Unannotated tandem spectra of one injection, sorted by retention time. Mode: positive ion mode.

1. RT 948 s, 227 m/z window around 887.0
mz = 71.0857, 73.0286, 87.0502, 89.0660, 91.0597, 97.0684, 99.0840, 101.0623, 103.0779, 115.0756, 117.0913, 161.1176, 175.1333, 184.0738
norm. int. = 31, 50, 75, 100, 28, 30, 32, 75, 86, 60, 70, 27, 28, 29

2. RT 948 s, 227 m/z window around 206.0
mz = 55.0546, 65.0388, 73.0469, 78.9993, 79.0592, 83.0932, 91.0595, 91.0627, 95.0536, 98.9877, 100.1156, 105.0713, 107.0503, 165.0702
norm. int. = 23, 8, 12, 21, 8, 10, 12, 10, 12, 12, 100, 8, 12, 9

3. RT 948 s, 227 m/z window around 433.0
mz = 55.0546, 73.0469, 91.0595, 91.0627, 100.1156, 105.0712, 149.0451, 163.0607, 167.0557, 181.0713, 195.1170, 237.0796, 238.0798, 239.0756
norm. int. = 25, 54, 10, 31, 16, 14, 16, 14, 14, 37, 13, 100, 18, 10

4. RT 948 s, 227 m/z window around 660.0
mz = 55.0546, 57.0702, 59.0495, 69.0701, 71.0857, 83.0931, 87.0501, 91.0595, 100.1156, 141.0700, 182.1542, 575.5038, 576.5073, 581.1763
norm. int. = 37, 44, 100, 37, 30, 31, 34, 66, 78, 40, 38, 80, 31, 45

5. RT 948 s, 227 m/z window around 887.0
mz = 71.0857, 73.0286, 87.0502, 89.0659, 91.0596, 97.0683, 99.0840, 101.0623, 103.0779, 115.0756, 117.0912, 161.1175, 175.1333, 184.0738
norm. int. = 33, 48, 83, 100, 31, 31, 34, 78, 90, 63, 75, 28, 30, 31

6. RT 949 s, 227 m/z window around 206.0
mz = 55.0546, 61.0107, 73.0469, 78.9993, 79.0592, 83.0932, 91.0596, 91.0627, 95.0536, 98.9877, 100.1156, 105.0713, 107.0505, 165.0703
norm. int. = 23, 8, 14, 20, 8, 12, 13, 11, 14, 13, 100, 10, 13, 8

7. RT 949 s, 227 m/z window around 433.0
mz = 55.0546, 73.0469, 91.0595, 91.0627, 100.1156, 105.0712, 149.0451, 163.0607, 167.0557, 181.0713, 195.1169, 237.0795, 238.0798, 239.0755
norm. int. = 23, 53, 10, 30, 15, 12, 14, 12, 14, 37, 11, 100, 17, 10

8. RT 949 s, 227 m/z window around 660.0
mz = 55.0546, 57.0702, 59.0495, 69.0701, 71.0857, 83.0932, 87.0501, 91.0596, 100.1156, 141.0701, 182.1543, 575.5041, 576.5076, 581.1766
norm. int. = 38, 41, 100, 33, 29, 32, 29, 61, 77, 34, 36, 80, 32, 40

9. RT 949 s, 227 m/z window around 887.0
mz = 71.0857, 73.0286, 87.0502, 89.0659, 91.0597, 97.0683, 99.0840, 101.0623, 103.0779, 115.0756, 117.0913, 161.1176, 175.1333, 184.0738
norm. int. = 33, 47, 83, 100, 34, 30, 34, 74, 87, 59, 71, 26, 28, 29

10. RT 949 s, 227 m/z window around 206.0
mz = 55.0546, 61.0107, 73.0470, 78.9992, 79.0591, 83.0932, 91.0595, 91.0627, 95.0536, 98.9877, 100.1156, 105.0713, 107.0505, 165.0704
norm. int. = 23, 8, 14, 21, 9, 10, 12, 10, 11, 13, 100, 9, 12, 7

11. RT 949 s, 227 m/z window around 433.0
mz = 55.0546, 73.0469, 91.0595, 91.0627, 100.1156, 105.0712, 149.0451, 163.0607, 167.0557, 181.0713, 195.1168, 237.0795, 238.0798, 239.0754
norm. int. = 22, 53, 10, 31, 16, 12, 15, 13, 13, 36, 10, 100, 18, 9

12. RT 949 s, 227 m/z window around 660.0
mz = 55.0546, 57.0702, 59.0495, 69.0701, 71.0857, 83.0932, 87.0501, 91.0596, 100.1156, 182.1543, 575.5041, 576.5076, 581.1766, 632.4739
norm. int. = 34, 42, 100, 32, 28, 28, 29, 62, 82, 38, 80, 31, 35, 30

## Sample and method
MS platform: Q Exactive HF-X
Run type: blank
Method: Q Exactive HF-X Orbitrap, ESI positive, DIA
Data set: MCOH LC-Orbitrap HRMS ESI+ POC Dataset
Keywords: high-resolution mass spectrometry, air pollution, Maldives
